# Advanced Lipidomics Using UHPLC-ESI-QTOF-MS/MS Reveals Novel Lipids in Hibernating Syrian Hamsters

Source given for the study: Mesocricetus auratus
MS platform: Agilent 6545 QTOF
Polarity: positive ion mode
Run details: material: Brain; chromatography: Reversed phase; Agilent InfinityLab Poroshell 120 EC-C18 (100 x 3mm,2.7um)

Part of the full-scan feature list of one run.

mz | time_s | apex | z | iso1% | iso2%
845.620 | 459 | 6.1e2 | - | - | -
844.616 | 460 | 1.3e3 | - | - | -
823.578 | 460 | 7.6e2 | - | - | -
736.583 | 460 | 6.0e2 | - | - | -
808.486 | 461 | 2.2e3 | 1 | 47 | -
822.575 | 461 | 1.7e3 | - | - | -
787.507 | 461 | 2.0e3 | - | - | -
832.507 | 463 | 8.7e2 | 1 | 55 | -
811.529 | 463 | 7.8e2 | - | - | -
461.285 | 463 | 6.3e2 | - | - | -
776.579 | 463 | 6.1e2 | - | - | -
868.616 | 463 | 6.0e2 | - | - | -
890.488 | 463 | 5.3e2 | - | - | -
854.489 | 464 | 5.9e2 | - | - | -
771.564 | 465 | 7.3e2 | - | - | -
112.095 | 465 | 6.2e2 | - | - | -
722.509 | 465 | 4.9e2 | - | - | -
755.622 | 465 | 7.7e2 | - | - | -
429.377 | 465 | 4.9e2 | - | - | -
896.549 | 465 | 6.0e2 | 1 | 62 | -
810.525 | 466 | 1.6e3 | - | - | -
213.009 | 466 | 4.7e2 | - | - | -
784.640 | 466 | 1.2e3 | 1 | 55 | -
749.572 | 466 | 1.2e3 | - | - | -
726.587 | 466 | 1.1e3 | 1 | 58 | -
772.628 | 466 | 1.7e3 | 1 | 42 | 16
754.618 | 466 | 1.4e3 | - | - | -
794.611 | 466 | 1.1e3 | 1 | 41 | -
691.510 | 466 | 8.7e2 | - | - | -
804.550 | 467 | 1.7e3 | 1 | 49 | -
816.622 | 467 | 1.3e3 | - | - | -
101.107 | 468 | 5.3e2 | - | - | -
690.506 | 468 | 2.1e3 | - | - | -
779.602 | 468 | 4.8e2 | - | - | -
680.522 | 468 | 1.8e3 | - | - | -
797.580 | 469 | 9.0e2 | 1 | 62 | -
922.566 | 469 | 5.1e2 | - | - | -
551.503 | 469 | 1.2e3 | 1 | 42 | -
360.362 | 469 | 4.8e2 | - | - | -
681.525 | 470 | 8.1e2 | - | - | -
391.351 | 470 | 5.7e2 | - | - | -
780.634 | 470 | 8.3e2 | - | - | -
821.629 | 470 | 5.1e2 | - | - | -
685.479 | 470 | 5.2e2 | - | - | -
557.447 | 470 | 4.6e2 | - | - | -
798.644 | 471 | 1.5e3 | 1 | 50 | -
820.626 | 471 | 8.7e2 | - | - | -
605.453 | 471 | 5.7e2 | - | - | -
155.154 | 471 | 4.5e2 | - | - | -
198.185 | 472 | 7.0e2 | - | - | -
781.637 | 472 | 6.4e2 | - | - | -
101.107 | 472 | 5.8e2 | - | - | -
790.549 | 472 | 9.2e2 | 1 | 46 | -
717.577 | 472 | 1.1e3 | - | - | -
720.554 | 472 | 5.2e2 | - | - | -
176.139 | 473 | 5.5e2 | - | - | -
834.524 | 473 | 6.9e2 | - | - | -
105.029 | 473 | 5.6e2 | - | - | -
812.542 | 473 | 2.1e3 | 1 | 56 | -
718.580 | 473 | 5.9e2 | - | - | -
138.128 | 474 | 8.1e2 | - | - | -
706.593 | 475 | 1.1e3 | - | - | -
157.170 | 475 | 6.6e2 | - | - | -
785.508 | 475 | 1.1e3 | - | - | -
385.378 | 475 | 4.8e2 | - | - | -
522.597 | 476 | 2.1e3 | 1 | 48 | -
445.369 | 478 | 1.4e3 | - | - | -
103.131 | 478 | 8.6e2 | - | - | -
547.399 | 478 | 4.7e2 | - | - | -
457.321 | 479 | 4.6e2 | - | - | -
628.499 | 480 | 4.9e2 | - | - | -
446.371 | 480 | 4.7e2 | - | - | -
717.526 | 480 | 6.4e2 | - | - | -
921.422 | 480 | 5.8e2 | - | - | -
798.575 | 481 | 5.2e2 | - | - | -
784.494 | 481 | 1.1e3 | - | - | -
713.499 | 481 | 9.0e2 | - | - | -
808.585 | 481 | 8.0e2 | - | - | -
170.154 | 482 | 2.1e3 | - | - | -
815.478 | 482 | 1.2e3 | 1 | 50 | -
716.523 | 482 | 1.3e3 | - | - | -
719.594 | 482 | 8.0e2 | - | - | -
691.515 | 483 | 6.5e2 | - | - | -
735.481 | 483 | 6.5e2 | - | - | -
739.571 | 484 | 5.8e2 | - | - | -
734.614 | 484 | 5.0e2 | - | - | -
669.577 | 484 | 5.1e2 | - | - | -
693.576 | 484 | 4.6e2 | - | - | -
724.570 | 484 | 4.6e2 | - | - | -
505.387 | 485 | 9.4e2 | - | - | -
702.587 | 485 | 4.6e2 | - | - | -
718.593 | 486 | 1.4e3 | - | - | -
738.624 | 487 | 5.6e2 | - | - | -
836.590 | 487 | 6.1e2 | - | - | -
880.555 | 488 | 7.4e2 | - | - | -
756.634 | 488 | 1.7e3 | 1 | 52 | -
164.128 | 488 | 6.3e2 | - | - | -
779.616 | 488 | 5.4e2 | - | - | -
736.567 | 488 | 5.0e2 | - | - | -
184.170 | 488 | 5.8e2 | - | - | -
798.644 | 488 | 5.2e2 | 1 | 60 | -
846.642 | 489 | 4.8e2 | - | - | -
862.606 | 489 | 4.7e2 | - | - | -
778.612 | 490 | 1.2e3 | - | - | -
300.202 | 490 | 6.3e2 | - | - | -
735.564 | 490 | 1.2e3 | - | - | -
722.560 | 490 | 1.1e3 | - | - | -
806.646 | 490 | 5.0e2 | 1 | 65 | -
782.650 | 490 | 9.5e2 | - | - | -
126.111 | 490 | 8.4e2 | - | - | -
823.511 | 490 | 8.3e2 | - | - | -
804.631 | 491 | 5.7e2 | - | - | -
551.503 | 491 | 4.7e2 | - | - | -
403.233 | 491 | 4.6e2 | - | - | -
783.653 | 492 | 5.6e2 | - | - | -
824.660 | 492 | 5.3e2 | 1 | 71 | -
882.567 | 492 | 1.4e3 | - | - | -
188.968 | 494 | 5.6e2 | - | - | -
603.534 | 494 | 1.8e3 | - | - | -
737.509 | 494 | 1.1e3 | - | - | -
760.629 | 494 | 7.3e2 | - | - | -
715.527 | 494 | 7.1e2 | - | - | -
716.524 | 494 | 1.7e3 | - | - | -
784.585 | 494 | 1.2e3 | 1 | 52 | -
766.537 | 494 | 8.6e2 | - | - | -
824.516 | 494 | 5.8e2 | - | - | -
775.585 | 495 | 8.1e2 | - | - | -
738.510 | 495 | 7.4e2 | - | - | -
759.490 | 495 | 7.3e2 | 1 | 58 | -
739.525 | 496 | 8.7e2 | - | - | -
761.508 | 496 | 8.5e2 | - | - | -
399.316 | 496 | 5.2e2 | - | - | -
604.538 | 496 | 6.4e2 | - | - | -
783.490 | 496 | 5.6e2 | - | - | -
627.535 | 497 | 6.2e2 | - | - | -
167.154 | 498 | 5.6e2 | - | - | -
178.123 | 498 | 4.9e2 | - | - | -
164.923 | 498 | 4.6e2 | - | - | -
835.595 | 498 | 4.7e2 | - | - | -
799.587 | 498 | 5.8e2 | - | - | -
695.593 | 500 | 6.5e2 | - | - | -
820.586 | 500 | 5.2e2 | 1 | 50 | -
151.096 | 500 | 4.7e2 | - | - | -
780.550 | 500 | 5.0e2 | - | - | -
608.572 | 501 | 5.3e2 | - | - | -
105.029 | 501 | 7.2e2 | - | - | -
241.003 | 502 | 6.1e2 | - | - | -
385.378 | 502 | 5.2e2 | - | - | -
726.514 | 502 | 1.0e3 | - | - | -
748.495 | 503 | 5.8e2 | - | - | -
703.527 | 504 | 1.6e3 | 1 | 50 | -
774.644 | 504 | 7.3e2 | - | - | -
579.531 | 504 | 1.5e3 | 1 | 35 | -
527.435 | 504 | 5.0e2 | - | - | -
747.491 | 505 | 1.1e3 | - | - | -
340.394 | 505 | 5.8e2 | - | - | -
692.558 | 507 | 5.4e2 | - | - | -
804.621 | 508 | 6.7e2 | 1 | 52 | -
768.551 | 510 | 9.9e2 | - | - | -
669.577 | 510 | 7.0e2 | - | - | -
120.091 | 510 | 6.3e2 | - | - | -
800.660 | 510 | 5.9e2 | - | - | -
148.953 | 511 | 5.2e2 | - | - | -
785.588 | 512 | 1.8e3 | - | - | -
104.992 | 512 | 4.7e2 | - | - | -
465.362 | 513 | 5.5e2 | - | - | -
188.968 | 513 | 5.5e2 | - | - | -
830.646 | 513 | 5.6e2 | - | - | -
770.509 | 513 | 1.1e3 | 1 | 52 | -
752.534 | 513 | 4.6e2 | - | - | -
792.491 | 514 | 6.5e2 | 1 | 49 | -
101.107 | 514 | 6.2e2 | - | - | -
786.591 | 514 | 5.7e2 | - | - | -
395.304 | 514 | 5.1e2 | - | - | -
808.584 | 514 | 1.3e3 | 1 | 45 | -
692.523 | 514 | 5.0e2 | - | - | -
778.539 | 515 | 7.1e2 | 1 | 48 | -
808.665 | 515 | 9.5e2 | - | - | -
890.656 | 515 | 6.8e2 | - | - | -
788.599 | 516 | 8.1e2 | - | - | -
151.096 | 516 | 4.7e2 | - | - | -
787.596 | 517 | 1.7e3 | - | - | -
449.337 | 517 | 9.3e2 | - | - | -
751.531 | 517 | 9.2e2 | - | - | -
776.544 | 518 | 8.1e2 | - | - | -
603.534 | 518 | 8.8e2 | - | - | -
770.568 | 518 | 5.9e2 | - | - | -
148.097 | 519 | 1.8e3 | - | - | -
223.116 | 519 | 1.3e3 | - | - | -
887.561 | 519 | 9.5e2 | - | - | -
188.968 | 519 | 5.1e2 | - | - | -
909.542 | 519 | 5.6e2 | - | - | -
811.595 | 520 | 5.9e2 | - | - | -
445.370 | 520 | 7.3e2 | - | - | -
888.565 | 521 | 5.6e2 | - | - | -
469.393 | 521 | 4.6e2 | - | - | -
124.112 | 522 | 7.7e2 | - | - | -
719.578 | 523 | 8.5e2 | - | - | -
213.009 | 523 | 6.1e2 | - | - | -
772.585 | 524 | 9.3e2 | - | - | -
718.574 | 525 | 1.9e3 | - | - | -
796.585 | 525 | 5.2e2 | - | - | -
241.003 | 525 | 5.4e2 | - | - | -
140.126 | 526 | 5.3e2 | - | - | -
513.420 | 526 | 5.2e2 | - | - | -
443.305 | 526 | 5.0e2 | - | - | -
758.649 | 527 | 9.4e2 | 1 | 54 | -
780.632 | 527 | 5.9e2 | - | - | -
178.123 | 527 | 5.1e2 | - | - | -
409.320 | 528 | 5.3e2 | - | - | -
457.320 | 528 | 5.1e2 | - | - | -
148.953 | 528 | 4.6e2 | - | - | -
803.655 | 528 | 1.5e3 | - | - | -
695.593 | 528 | 7.3e2 | - | - | -
814.559 | 528 | 4.8e2 | - | - | -
395.305 | 528 | 4.7e2 | - | - | -
582.545 | 529 | 5.3e2 | - | - | -
782.555 | 529 | 8.9e2 | 1 | 45 | -
564.535 | 529 | 5.8e2 | - | - | -
848.582 | 530 | 1.1e3 | 1 | 64 | -
728.593 | 530 | 9.9e2 | 1 | 29 | -
670.625 | 530 | 5.8e2 | - | - | -
804.657 | 530 | 5.2e2 | - | - | -
769.589 | 530 | 5.8e2 | - | - | -
638.608 | 531 | 5.4e2 | - | - | -
742.537 | 531 | 5.3e2 | - | - | -
644.494 | 531 | 5.0e2 | - | - | -
340.393 | 531 | 5.2e2 | - | - | -
104.107 | 532 | 6.2e2 | - | - | -
751.546 | 534 | 6.0e2 | - | - | -
669.622 | 535 | 2.2e3 | - | - | -
784.665 | 535 | 4.8e2 | - | - | -
750.543 | 536 | 1.2e3 | - | - | -
622.523 | 536 | 8.1e2 | - | - | -
164.923 | 536 | 4.6e2 | - | - | -
563.467 | 537 | 5.8e2 | - | - | -
562.508 | 538 | 6.1e2 | - | - | -
1115.332 | 538 | 4.9e2 | - | - | -
294.205 | 538 | 4.5e2 | - | - | -
500.379 | 539 | 5.4e2 | - | - | -
112.095 | 540 | 4.9e2 | - | - | -
1113.333 | 540 | 4.7e2 | 1 | 111 | -
746.509 | 540 | 6.0e2 | 1 | 61 | -
700.528 | 540 | 5.3e2 | - | - | -
726.533 | 540 | 4.7e2 | - | - | -
720.554 | 540 | 4.6e2 | - | - | -
576.475 | 540 | 4.5e2 | - | - | -
621.519 | 541 | 1.6e3 | - | - | -
276.144 | 541 | 6.1e2 | - | - | -
725.530 | 541 | 1.6e3 | - | - | -
754.539 | 541 | 5.4e2 | - | - | -
443.305 | 543 | 6.2e2 | - | - | -
941.536 | 544 | 8.0e2 | - | - | -
409.320 | 544 | 7.5e2 | - | - | -
423.336 | 544 | 6.6e2 | - | - | -
639.614 | 544 | 6.1e2 | - | - | -
862.587 | 544 | 5.6e2 | - | - | -
918.596 | 544 | 4.7e2 | - | - | -
754.090 | 544 | 1.4e3 | - | - | -
795.577 | 544 | 1.1e3 | - | - | -
395.305 | 544 | 9.5e2 | - | - | -
837.596 | 544 | 6.1e2 | - | - | -
811.547 | 544 | 5.9e2 | - | - | -
933.587 | 544 | 5.2e2 | - | - | -
429.289 | 544 | 5.1e2 | - | - | -
437.352 | 544 | 4.7e2 | - | - | -
605.549 | 545 | 7.2e2 | - | - | -
842.638 | 545 | 8.8e2 | - | - | -
857.571 | 545 | 4.8e2 | - | - | -
848.064 | 545 | 4.8e2 | 2 | 82 | -
861.585 | 546 | 1.2e3 | - | - | -
775.572 | 546 | 1.2e3 | - | - | -
796.577 | 546 | 5.7e2 | - | - | -
1462.204 | 546 | 1.1e3 | 1 | 101 | -
776.570 | 546 | 1.0e3 | - | - | -
1484.185 | 546 | 8.8e2 | 1 | 93 | 52
847.561 | 546 | 5.0e2 | 1 | 79 | -
917.592 | 547 | 5.6e2 | - | - | -
843.641 | 547 | 4.8e2 | - | - | -
784.585 | 547 | 2.1e3 | 1 | 48 | -
1120.372 | 548 | 5.8e2 | 2 | 102 | -
1464.211 | 548 | 5.5e2 | - | - | -
849.045 | 548 | 7.8e2 | 2 | 109 | -
1121.853 | 549 | 7.4e2 | - | - | -
739.585 | 549 | 7.9e2 | - | - | -
1122.354 | 550 | 1.1e3 | 2 | 91 | -
601.328 | 550 | 5.4e2 | - | - | -
1123.337 | 551 | 1.3e3 | 1 | 80 | -
902.511 | 551 | 8.3e2 | - | - | -
866.554 | 551 | 4.9e2 | - | - | -
774.529 | 551 | 1.7e3 | 1 | 32 | -
745.563 | 551 | 1.1e3 | 2 | 85 | -
815.513 | 551 | 7.4e2 | - | - | -
777.549 | 551 | 6.5e2 | 2 | 74 | -
808.654 | 552 | 7.7e2 | - | - | -
541.307 | 552 | 6.6e2 | - | - | -
1123.836 | 552 | 1.5e3 | - | - | -
796.544 | 552 | 1.1e3 | - | - | -
851.029 | 552 | 8.9e2 | 2 | 76 | -
920.558 | 552 | 6.8e2 | - | - | -
851.648 | 552 | 8.5e2 | - | - | -
150.113 | 552 | 5.0e2 | - | - | -
876.506 | 552 | 4.7e2 | 1 | 58 | -
878.540 | 552 | 4.7e2 | - | - | -
842.532 | 553 | 1.3e3 | - | - | -
600.325 | 553 | 1.2e3 | - | - | -
758.057 | 553 | 1.1e3 | - | - | -
797.550 | 553 | 7.5e2 | - | - | -
816.510 | 553 | 6.9e2 | - | - | -
1124.838 | 553 | 5.7e2 | - | - | -
812.606 | 553 | 5.1e2 | - | - | -
850.527 | 553 | 1.0e3 | - | - | -
124.113 | 553 | 5.5e2 | - | - | -
921.560 | 553 | 4.9e2 | - | - | -
944.500 | 554 | 1.0e3 | 1 | 62 | -
868.653 | 554 | 9.8e2 | 1 | 66 | -
903.519 | 554 | 5.9e2 | - | - | -
814.510 | 554 | 1.4e3 | - | - | -
854.535 | 555 | 5.9e2 | - | - | -
904.521 | 555 | 5.1e2 | - | - | -
770.613 | 555 | 1.1e3 | 1 | 48 | -
862.556 | 556 | 5.7e2 | - | - | -
640.588 | 556 | 4.9e2 | - | - | -
936.551 | 556 | 6.4e2 | - | - | -
811.603 | 556 | 1.6e3 | - | - | -
120.091 | 556 | 6.2e2 | - | - | -
300.202 | 557 | 5.6e2 | - | - | -
184.170 | 557 | 4.7e2 | - | - | -
841.575 | 557 | 1.0e3 | 1 | 40 | -
863.552 | 557 | 7.8e2 | - | - | -
164.128 | 557 | 5.0e2 | - | - | -
828.668 | 557 | 5.2e2 | - | - | -
742.538 | 558 | 1.0e3 | - | - | -
395.305 | 558 | 9.0e2 | - | - | -
423.336 | 558 | 5.7e2 | - | - | -
840.570 | 558 | 2.0e3 | - | - | -
443.305 | 558 | 5.1e2 | - | - | -
429.290 | 558 | 5.8e2 | - | - | -
157.170 | 558 | 5.5e2 | - | - | -
589.461 | 558 | 4.9e2 | - | - | -
409.321 | 559 | 7.1e2 | - | - | -
778.608 | 560 | 5.2e2 | - | - | -
769.561 | 560 | 1.7e3 | - | - | -
128.954 | 560 | 1.0e3 | - | - | -
1484.146 | 560 | 4.7e2 | - | - | -
726.543 | 561 | 7.4e2 | 1 | 49 | -
743.541 | 561 | 4.9e2 | - | - | -
403.233 | 561 | 4.6e2 | - | - | -
770.062 | 562 | 1.4e3 | 1 | 27 | -
1485.148 | 562 | 5.3e2 | - | - | -
856.583 | 563 | 2.0e3 | 1 | 56 | 19
832.585 | 563 | 5.6e2 | - | - | -
766.560 | 564 | 1.9e3 | 1 | 56 | -
1594.180 | 564 | 5.6e2 | - | - | -
1517.134 | 564 | 5.6e2 | 1 | 61 | -
626.341 | 564 | 5.3e2 | - | - | -
835.533 | 565 | 5.5e2 | - | - | -
276.144 | 565 | 4.7e2 | - | - | -
602.491 | 565 | 7.6e2 | - | - | -
625.599 | 565 | 8.4e2 | - | - | -
1516.129 | 565 | 6.9e2 | - | - | -
929.532 | 566 | 7.1e2 | - | - | -
1346.097 | 566 | 1.1e3 | - | - | -
603.496 | 566 | 4.8e2 | - | - | -
566.544 | 566 | 1.9e3 | - | - | -
1348.104 | 566 | 4.8e2 | - | - | -
1595.183 | 567 | 5.5e2 | - | - | -
928.528 | 567 | 1.2e3 | - | - | -
1347.101 | 568 | 9.9e2 | - | - | -
840.527 | 568 | 1.7e3 | - | - | -
566.320 | 568 | 8.2e2 | - | - | -
1257.339 | 568 | 5.8e2 | - | - | -
1164.366 | 568 | 5.7e2 | - | - | -
877.546 | 568 | 8.8e2 | 2 | 57 | -
1543.655 | 568 | 6.2e2 | - | - | -
881.557 | 568 | 4.7e2 | - | - | -
1236.343 | 568 | 4.7e2 | - | - | -
823.567 | 569 | 9.5e2 | - | - | -
1550.139 | 569 | 6.7e2 | - | - | -
1188.838 | 569 | 5.0e2 | - | - | -
834.670 | 569 | 9.4e2 | - | - | -
1542.651 | 569 | 9.0e2 | - | - | -
803.564 | 569 | 8.9e2 | 2 | 91 | -
946.574 | 569 | 7.6e2 | - | - | -
1163.865 | 570 | 1.5e3 | - | - | -
877.045 | 570 | 1.4e3 | - | - | -
765.592 | 570 | 1.2e3 | - | - | -
877.667 | 570 | 1.0e3 | 1 | 64 | -
962.569 | 570 | 6.3e2 | 1 | 65 | -
892.571 | 570 | 5.8e2 | - | - | -
1200.333 | 570 | 5.6e2 | - | - | -
771.579 | 570 | 1.0e3 | 2 | 98 | -
825.560 | 570 | 8.8e2 | - | - | -
1551.140 | 570 | 7.3e2 | - | - | -
889.568 | 570 | 6.9e2 | - | - | -
1257.839 | 570 | 4.8e2 | - | - | -
891.569 | 571 | 1.5e3 | - | - | -
947.577 | 571 | 4.6e2 | - | - | -
866.578 | 571 | 1.4e3 | - | - | -
692.524 | 571 | 7.6e2 | - | - | -
